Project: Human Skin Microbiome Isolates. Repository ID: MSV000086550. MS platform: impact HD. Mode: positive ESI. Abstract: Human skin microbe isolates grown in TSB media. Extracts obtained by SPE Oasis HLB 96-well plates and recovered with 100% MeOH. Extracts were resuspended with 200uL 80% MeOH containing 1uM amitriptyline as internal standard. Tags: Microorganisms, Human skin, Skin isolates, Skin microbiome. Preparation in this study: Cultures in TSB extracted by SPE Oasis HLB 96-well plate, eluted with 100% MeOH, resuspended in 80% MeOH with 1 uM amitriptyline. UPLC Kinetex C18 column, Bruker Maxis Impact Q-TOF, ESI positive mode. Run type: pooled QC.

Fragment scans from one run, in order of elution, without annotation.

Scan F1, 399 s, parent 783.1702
184.0562/1
198.9593/1
223.0506/1
225.0434/1
285.9976/1
299.0536/2
300.0507/1
355.0589/1
356.0679/1
357.0620/2
359.0218/1
431.0821/1
781.1836/1
781.5197/1
783.1707/100

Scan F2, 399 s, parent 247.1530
70.0359/2
107.0376/5
120.0602/5
124.0640/100
125.0661/5
148.0664/24
154.0537/6
165.0940/10
189.0950/3

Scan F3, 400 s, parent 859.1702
565.5212/2
675.0996/2
859.1666/100

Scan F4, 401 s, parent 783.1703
194.9857/1
198.9594/1
223.0466/1
225.0372/1
285.0010/1
299.0497/1
300.0616/1
301.0485/1
355.0612/1
356.0642/1
357.0612/1
358.0634/1
359.0204/1
360.0218/1
361.0139/1
781.1998/1
781.5016/1
783.1699/100

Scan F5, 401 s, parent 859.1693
223.0456/2
285.0239/1
299.0614/1
299.2444/3
323.0817/1
356.0587/2
359.0163/2
415.0312/2
857.1818/3
859.1709/100

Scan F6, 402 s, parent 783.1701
198.9560/1
299.0536/1
355.0616/2
356.0677/1
357.0568/1
359.0209/1
766.1540/1
781.2046/1
781.4930/1
783.1690/100

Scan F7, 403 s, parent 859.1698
299.2500/4
359.0190/2
855.4370/2
855.4908/1
857.1907/9
859.1685/100

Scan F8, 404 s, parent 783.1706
105.0428/1
122.0733/1
184.0544/1
194.9859/1
198.9590/2
223.0465/1
224.0484/1
267.0985/1
284.9986/1
299.0500/1
301.1313/1
355.0634/1
356.0650/1
357.0666/1
358.0570/1
359.0288/1
393.2917/2
413.2619/2
431.0813/1
607.3906/1
765.1532/1
766.1558/1
781.2009/5
781.4421/1
781.4890/1
783.1702/100

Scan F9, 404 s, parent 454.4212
79.0269/3
85.0739/6
93.0435/5
121.0783/9
122.0799/2
138.1057/55
139.1109/9
166.1031/55
167.1078/8
184.1153/52
184.8719/2
185.1196/6
200.1799/3
268.2873/19
269.2939/7
270.3026/100
271.3061/21
301.1276/3
338.3306/3
408.4131/28
409.4180/8
413.2603/4
436.4103/16
437.4067/5

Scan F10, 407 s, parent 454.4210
85.0748/8
96.0585/6
97.0379/3
97.0755/3
107.0606/3
113.1064/3
121.0770/6
137.0346/3
138.1060/84
139.0879/4
139.1081/14
166.1020/61
167.1055/4
184.1154/39
184.8749/3
185.1185/9
237.0945/4
268.2889/18
269.2909/9
270.3029/100
271.3059/19
283.2499/5
338.3327/6
353.3605/3
408.4142/29
409.4160/10
436.4108/16
437.4135/6

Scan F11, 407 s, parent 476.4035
123.0176/4
184.8692/6
251.0324/22
307.1009/20
363.1650/18
473.3475/11
473.3941/6
476.4056/100

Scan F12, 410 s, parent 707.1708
149.0234/1
223.0480/2
224.0490/1
225.0412/1
281.0394/1
284.9992/1
286.9959/1
299.0507/2
300.0525/1
301.0482/2
355.0613/2
356.0614/2
357.0594/3
358.0595/1
359.0204/1
360.0191/1
361.0184/2
373.0901/1
431.0811/1
707.1702/100

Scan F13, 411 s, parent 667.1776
73.0175/10
147.0451/8
149.0235/17
167.0364/24
207.0163/5
221.0694/12
225.0273/31
226.0291/6
239.0805/25
240.0817/6
283.2518/8
284.9977/17
299.0521/17
300.0520/5
311.2839/10
341.0085/29
342.0083/10
343.0017/6
355.0611/24
356.0615/12
357.0573/5
359.0201/100
360.0207/35
361.0197/21
418.9899/6
429.0820/19
430.0824/8
431.0801/5

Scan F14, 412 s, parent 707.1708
73.0182/1
223.0482/2
224.0483/1
225.0317/1
225.0406/1
226.0282/1
227.0269/1
281.0394/1
284.9984/1
285.9998/1
286.9958/1
299.0515/2
300.0518/1
301.0481/1
343.0072/1
355.0610/3
356.0626/3
357.0598/4
358.0598/1
359.0202/2
360.0217/1
361.0182/2
362.0199/1
371.0932/1
372.0948/1
373.0912/1
431.0807/1
707.1702/100

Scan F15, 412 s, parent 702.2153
73.0178/8
149.0238/10
167.0358/10
223.0482/43
224.0486/8
225.0287/21
266.9859/10
281.0392/15
284.9979/35
285.9987/8
297.0714/8
299.0509/51
300.0516/15
301.0483/8
341.0089/14
342.0092/5
355.0613/100
356.0619/36
357.0602/20
359.0204/46
360.0216/15
361.0182/9
371.0930/21
372.0948/8
373.0802/5
429.0827/20
430.0824/9
431.0827/5

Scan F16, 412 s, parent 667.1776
73.0177/10
91.0307/5
147.0450/8
149.0240/21
167.0360/21
221.0696/9
225.0279/28
226.0288/6
239.0807/26
240.0821/7
266.9860/6
283.2520/5
284.9990/23
285.9979/6
299.0504/18
300.0525/6
311.2846/5
341.0093/28
342.0097/12
342.9951/7
355.0619/24
356.0611/11
359.0204/100
360.0205/33
361.0181/20
418.9892/6
429.0835/16
430.0844/9

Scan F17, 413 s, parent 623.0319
125.9690/4
269.9233/4
274.9202/3
287.9351/4
289.9323/7
290.9171/4
291.9294/4
329.9499/4
331.9444/12
333.9402/4
351.9516/9
352.9368/3
353.9474/4
373.9572/5
391.9705/4
393.9639/22
413.9710/13
415.9670/13
455.9844/21
457.9784/6
475.9905/23
477.9866/35
478.9807/4
540.0045/100
541.0063/8
558.0150/34
623.0314/85

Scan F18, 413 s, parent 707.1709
73.0181/1
149.0239/1
167.0361/1
223.0484/2
224.0493/1
225.0337/1
227.0255/1
281.0394/1
283.0373/1
284.9974/2
285.9995/1
286.9963/1
299.0512/2
300.0517/2
301.0494/2
343.0070/1
355.0612/3
356.0616/3
357.0596/4
358.0597/1
359.0202/2
360.0211/1
361.0182/2
362.0175/1
371.0951/1
373.0910/1
431.0813/1
707.1708/100

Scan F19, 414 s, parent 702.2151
73.0179/7
149.0239/9
167.0360/10
223.0484/44
224.0495/9
225.0285/21
266.9867/10
281.0394/15
284.9980/34
285.9986/9
297.0717/9
299.0512/50
300.0522/15
301.0492/8
341.0092/15
355.0617/100
356.0623/39
357.0598/21
358.0602/5
359.0207/49
360.0207/17
361.0186/9
371.0936/21
372.0943/9
373.0829/7
429.0832/22
430.0844/10
431.0821/6

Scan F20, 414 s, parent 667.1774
73.0181/11
147.0446/7
149.0240/21
167.0362/23
207.0156/5
221.0692/10
225.0281/29
226.0289/6
239.0808/29
240.0832/6
266.9858/6
281.0396/5
284.9982/22
285.9984/6
299.0508/16
300.0515/5
341.0086/29
342.0096/11
342.9962/6
355.0616/26
356.0628/10
357.0593/6
359.0200/100
360.0208/35
361.0188/18
418.9919/5
429.0830/18
430.0838/8

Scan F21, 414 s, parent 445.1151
73.0178/29
91.0316/10
147.0445/25
149.0246/67
150.0242/8
151.0233/6
167.0361/65
168.0362/10
207.0175/11
223.0473/9
225.0276/77
226.0291/15
227.0280/7
239.0791/8
284.9988/10
299.0526/9
324.9782/17
325.9776/5
326.9720/6
341.0081/31
342.0099/14
342.9892/30
343.9888/12
344.9854/7
359.0197/100
360.0212/35
361.0175/22
362.0175/7

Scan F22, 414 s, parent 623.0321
125.9678/4
269.9238/4
289.9323/8
290.9166/4
291.9261/4
329.9514/4
331.9440/11
333.9387/5
351.9505/10
353.9486/4
391.9662/4
393.9627/24
395.9596/4
413.9714/14
415.9679/16
455.9832/23
457.9767/7
475.9894/24
477.9847/39
478.9825/5
540.0037/100
541.0063/9
558.0156/34
559.0194/4
623.0309/98

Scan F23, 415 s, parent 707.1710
73.0181/1
149.0246/1
167.0361/1
223.0489/2
224.0498/1
225.0326/1
226.0285/1
227.0252/1
281.0395/1
283.0370/1
284.9983/2
285.9987/1
286.9962/1
299.0517/3
300.0519/2
301.0491/2
341.0090/1
343.0063/1
355.0612/4
356.0627/3
357.0601/5
358.0597/1
359.0204/2
360.0214/1
361.0192/2
373.0916/1
431.0823/1
707.1706/100

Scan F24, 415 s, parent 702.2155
73.0182/8
149.0240/10
167.0364/9
223.0486/43
224.0491/11
225.0287/22
266.9867/11
281.0395/14
284.9983/35
285.9987/9
286.9959/5
297.0711/9
299.0510/54
300.0516/16
301.0494/8
341.0095/15
355.0615/100
356.0624/39
357.0599/22
359.0204/47
360.0207/17
361.0187/10
371.0930/22
372.0945/9
373.0814/6
429.0829/21
430.0836/10
431.0821/6

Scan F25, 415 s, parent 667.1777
73.0179/11
147.0442/8
149.0239/21
167.0360/21
207.0156/6
221.0692/9
225.0279/28
226.0294/5
239.0805/26
240.0822/6
266.9867/6
281.0379/5
284.9980/22
285.9989/5
299.0507/19
300.0523/6
341.0089/29
342.0088/10
342.9993/7
355.0617/25
356.0616/10
359.0204/100
360.0207/34
361.0178/21
418.9904/6
429.0830/20
430.0840/8
431.0822/5

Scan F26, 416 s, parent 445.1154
73.0179/23
91.0304/11
147.0448/22
149.0238/65
150.0253/9
151.0222/6
167.0362/66
168.0369/9
207.0175/12
223.0490/9
225.0280/71
226.0282/17
227.0264/5
239.0813/6
266.9833/5
284.9982/10
299.0487/15
324.9766/14
325.9758/6
326.9818/5
341.0084/36
342.0085/12
342.9898/32
343.9883/11
344.9885/6
359.0198/100
360.0221/38
361.0199/21

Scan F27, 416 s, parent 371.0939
73.0183/40
91.0313/9
149.0251/6
151.0064/7
167.0369/19
169.0163/9
225.0255/10
265.0041/10
266.9869/58
267.9895/20
268.9670/47
269.9669/8
270.9659/11
281.0388/17
283.0212/22
284.0210/7
284.9975/100
285.9988/32
286.9962/22
299.0513/71
300.0514/16
301.0494/12
303.0125/15
355.0624/12
357.0595/5
368.4170/21
369.1780/5
369.4192/9

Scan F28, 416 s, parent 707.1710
73.0182/1
167.0362/1
223.0483/2
224.0493/1
225.0327/1
226.0286/1
266.9864/1
281.0387/1
284.9990/2
285.9985/1
286.9957/1
299.0518/2
300.0518/1
301.0487/2
343.0072/1
355.0617/3
356.0621/2
357.0607/4
358.0609/1
359.0211/2
360.0206/1
361.0181/2
362.0179/1
373.0886/1
431.0824/1
707.1705/100

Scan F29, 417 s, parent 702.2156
73.0185/10
149.0242/9
167.0359/12
223.0485/44
224.0490/10
225.0284/25
266.9868/10
281.0388/15
284.9983/40
285.9981/10
286.9957/6
297.0714/8
299.0510/58
300.0515/16
301.0500/8
341.0091/16
355.0618/100
356.0621/38
357.0598/20
358.0622/6
359.0203/54
360.0210/17
361.0175/12
371.0933/20
372.0947/9
429.0833/21
430.0820/10
431.0811/5

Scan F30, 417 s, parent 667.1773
73.0180/16
91.0315/6
147.0447/10
149.0237/22
167.0363/23
221.0689/9
225.0274/33
226.0264/8
239.0808/31
240.0829/7
283.2512/10
284.9982/23
285.9977/7
299.0510/17
311.2835/11
341.0097/34
342.0093/10
343.0023/8
355.0610/23
357.0604/6
359.0201/100
360.0210/33
361.0180/21
418.9862/7
429.0855/13
430.0806/9
431.0825/6
496.2645/7

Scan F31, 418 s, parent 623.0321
125.9693/4
204.9592/3
269.9244/5
287.9364/5
289.9317/8
290.9169/5
291.9269/4
329.9489/4
331.9447/14
333.9407/4
351.9513/9
352.9346/4
353.9485/4
373.9569/5
391.9668/4
393.9634/24
395.9585/5
413.9710/16
415.9677/14
455.9820/22
457.9790/7
475.9892/25
477.9853/39
478.9820/3
540.0038/100
541.0046/10
558.0143/34
623.0314/84

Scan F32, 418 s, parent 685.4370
73.0184/2
149.0244/1
167.0373/1
184.8705/1
221.0678/1
223.0468/3
225.0304/2
239.0817/1
240.0788/1
266.9919/1
284.9973/3
286.9953/1
299.0504/5
300.0535/1
311.2838/1
341.0103/2
355.0619/7
356.0613/3
357.0608/1
359.0217/4
360.0194/3
361.0230/1
371.0924/2
429.0853/2
430.0846/1
565.5193/1
587.5011/1
685.4366/100

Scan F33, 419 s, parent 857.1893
128.9307/1
223.0522/1
224.0496/1
226.0278/1
299.0515/1
300.0521/1
355.0616/2
356.0598/1
357.0615/1
358.0618/1
373.0908/1
429.0840/1
430.0858/1
853.4776/1
855.2015/1
857.1891/100

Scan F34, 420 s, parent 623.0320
125.9695/5
247.9198/3
269.9241/5
287.9363/4
289.9324/9
290.9164/5
291.9267/4
329.9492/4
331.9449/13
333.9402/6
351.9525/10
353.9481/5
373.9579/4
391.9676/4
393.9640/26
395.9607/6
411.9763/4
413.9719/17
415.9667/14
455.9825/21
457.9795/8
475.9900/24
477.9858/38
540.0041/100
541.0076/9
558.0155/33
559.0164/4
623.0318/87

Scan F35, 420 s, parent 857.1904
223.0463/2
299.0515/1
355.0603/2
356.0624/1
357.0593/1
359.0192/1
429.0867/1
430.0836/1
853.4697/1
854.4833/1
855.2153/2
857.1898/100

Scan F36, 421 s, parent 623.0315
125.9687/5
245.9232/4
269.9254/6
287.9362/5
289.9311/9
309.9420/4
311.9369/4
329.9483/4
331.9435/14
333.9405/6
349.9550/4
351.9533/11
353.9466/5
373.9581/6
393.9644/28
395.9590/5
413.9702/17
415.9669/15
455.9826/24
457.9797/7
475.9893/26
477.9852/40
478.9776/4
540.0040/100
541.0040/11
558.0151/35
559.0177/4
623.0318/81

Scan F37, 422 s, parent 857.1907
223.0474/1
299.0523/1
355.0631/2
356.0623/2
357.0591/1
359.0197/1
361.0183/1
371.0960/1
429.0806/1
430.0894/1
431.0874/1
839.1768/1
840.1945/1
841.1791/1
854.4783/1
855.2159/3
857.1892/100

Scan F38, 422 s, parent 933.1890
355.0644/5
931.2092/46
933.1913/100

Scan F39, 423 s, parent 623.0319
245.9223/4
269.9241/5
287.9366/4
289.9328/7
290.9164/4
311.9367/5
329.9503/4
331.9453/14
351.9516/10
353.9495/4
373.9547/4
391.9677/4
393.9644/26
395.9583/5
413.9730/16
415.9654/15
455.9825/21
457.9805/7
475.9911/26
477.9844/39
478.9807/4
540.0035/100
541.0073/11
558.0146/34
559.0153/4
623.0309/83

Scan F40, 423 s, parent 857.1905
184.8706/1
223.0503/1
224.0500/1
297.0759/1
299.0499/1
301.0492/1
355.0609/1
356.0625/2
358.0649/1
359.0148/1
367.1542/1
429.0870/1
430.0891/1
431.0861/1
841.1762/1
853.4767/1
854.4706/1
855.2186/5
855.5003/1
857.1903/100

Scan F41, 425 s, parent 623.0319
269.9253/7
287.9362/5
289.9332/6
290.9135/4
329.9478/4
331.9449/11
333.9396/5
349.9533/4
351.9520/8
352.9366/4
353.9447/5
373.9550/5
393.9639/19
395.9619/4
413.9705/16
415.9659/14
455.9826/18
457.9773/6
475.9894/22
477.9847/38
478.9858/5
540.0038/100
541.0035/11
558.0139/34
623.0309/94

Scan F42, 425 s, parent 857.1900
123.0186/5
323.1014/5
587.5527/6
686.4372/5
854.4914/7
855.2184/31
855.4816/6
857.1884/100

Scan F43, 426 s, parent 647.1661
73.0171/2
184.8686/3
197.0574/2
200.9339/3
224.0497/2
225.0419/4
237.0657/8
238.0667/4
239.0620/7
281.0385/2
284.9979/7
285.9985/4
286.9946/4
287.9923/2
299.0515/5
300.0583/4
301.0504/7
355.0619/4
356.0575/3
357.0594/14
358.0589/4
359.0170/2
361.0253/2
587.4882/2
587.5548/2
644.5306/3
645.5027/6
647.1650/100

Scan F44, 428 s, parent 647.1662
73.0184/3
158.9421/2
223.0509/2
224.0484/2
225.0253/4
237.0659/12
238.0658/6
239.0621/7
240.0819/1
269.9648/2
283.0443/1
285.0009/6
285.9998/3
286.9942/5
299.0521/6
300.0535/3
301.0475/7
355.0627/5
356.0612/8
357.0602/11
358.0614/4
359.0255/3
359.0575/3
360.0188/2
361.0150/2
362.0223/2
645.4998/5
647.1660/100

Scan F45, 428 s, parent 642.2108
149.0258/7
223.0488/17
225.0288/13
237.0660/92
238.0653/20
239.0638/15
255.2183/17
266.9861/9
281.0410/14
283.2516/35
284.2560/11
284.9976/31
286.0005/8
287.0042/7
299.0522/59
300.0517/19
301.0467/8
311.2871/6
341.0054/9
355.0607/100
356.0622/38
357.0596/19
359.0216/30
360.0229/11
361.0171/6
371.0929/16
640.4413/33
640.5864/6

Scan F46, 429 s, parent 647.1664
73.0171/3
177.0696/3
223.0477/7
225.0301/4
237.0646/14
238.0636/7
239.0637/4
240.0677/4
281.0385/4
284.9998/6
285.9981/4
286.9955/4
299.0531/4
300.0635/4
301.0498/12
302.0536/3
355.0636/10
356.0652/8
357.0583/14
361.0151/4
362.0176/3
644.5353/3
644.6129/4
645.3351/2
645.4492/3
645.5096/4
645.5523/4
647.1643/100

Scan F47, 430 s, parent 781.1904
116.1195/2
223.0507/2
224.0505/1
225.0307/1
281.0415/1
284.9964/2
285.9998/1
286.9977/1
297.0725/1
299.0502/3
300.0506/2
301.0463/2
355.0617/3
356.0621/3
357.0602/3
358.0607/2
359.0232/1
360.0218/1
361.0159/1
362.0228/1
371.0928/1
372.0907/1
373.0895/1
429.0838/1
431.0828/1
778.2206/1
778.5237/1
781.1909/100

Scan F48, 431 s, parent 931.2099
223.0476/1
225.0547/1
299.0492/1
300.0473/2
355.0596/3
356.0645/2
357.0570/1
359.0467/1
541.1191/2
781.1917/3
782.1906/1
783.1988/2
931.2081/100

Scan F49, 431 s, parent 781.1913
73.0178/1
149.0235/1
223.0481/2
224.0487/1
225.0291/1
266.9870/1
281.0400/1
284.9982/2
285.9968/1
286.9956/1
299.0507/4
300.0522/2
301.0491/2
341.0081/1
355.0620/5
356.0630/4
357.0601/5
358.0600/1
359.0197/2
360.0211/2
361.0182/2
371.0927/1
372.0946/1
373.0926/1
429.0845/1
430.0836/1
431.0793/1
781.1904/100

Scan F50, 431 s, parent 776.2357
73.0181/6
149.0245/8
167.0360/10
223.0482/30
224.0494/8
225.0290/13
266.9867/7
281.0396/12
284.9977/27
285.9980/6
297.0718/9
299.0511/53
300.0511/14
301.0486/6
341.0089/11
355.0615/100
356.0617/36
357.0592/23
358.0603/7
359.0202/45
360.0210/14
361.0186/6
371.0927/28
372.0948/12
373.0808/7
429.0828/20
430.0824/9
431.0797/7

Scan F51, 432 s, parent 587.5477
423.1570/1
475.1794/1
497.2728/1
498.2902/1
519.2601/3
520.2656/2
585.4744/4
587.5469/100
